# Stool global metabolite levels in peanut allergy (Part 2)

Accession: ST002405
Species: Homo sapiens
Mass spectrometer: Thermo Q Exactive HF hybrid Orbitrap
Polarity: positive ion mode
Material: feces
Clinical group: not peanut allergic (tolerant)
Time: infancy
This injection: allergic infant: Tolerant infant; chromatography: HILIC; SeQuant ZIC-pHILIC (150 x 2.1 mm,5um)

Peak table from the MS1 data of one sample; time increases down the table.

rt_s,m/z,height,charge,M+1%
426,143.082,1.5e5,-,-
426,312.154,1.4e5,-,-
426,156.077,1.4e5,-,-
426,165.581,1.4e5,-,-
426,178.107,1.4e5,-,-
426,343.132,1.4e5,-,-
426,280.138,1.4e5,-,-
426,190.107,1.3e5,-,-
426,166.595,1.3e5,-,-
426,232.118,1.3e5,-,-
426,327.153,1.3e5,-,-
426,252.644,1.2e5,-,-
426,201.087,1.2e5,-,-
426,184.118,1.2e5,-,-
426,170.081,1.1e5,-,-
426,234.133,8.8e4,-,-
426,236.114,8.8e4,-,-
428,120.066,3.9e5,-,-
428,149.060,3.0e5,-,-
428,227.104,1.5e5,-,-
428,81.054,1.5e5,-,-
428,214.090,1.4e5,-,-
428,274.155,1.1e5,-,-
428,102.055,9.8e4,-,-
428,327.008,9.4e4,-,-
428,327.156,9.1e4,-,-
428,179.053,8.6e4,-,-
429,295.065,3.6e5,-,-
429,187.108,3.3e5,-,-
429,144.066,2.8e5,-,-
429,213.099,2.6e5,-,-
429,303.126,2.5e5,-,-
429,175.080,2.2e5,-,-
429,142.087,2.1e5,-,-
429,132.102,2.0e5,-,-
429,91.055,1.7e5,-,-
429,312.150,1.5e5,-,-
429,199.108,1.4e5,-,-
429,132.066,1.3e5,-,-
429,303.144,1.1e5,-,-
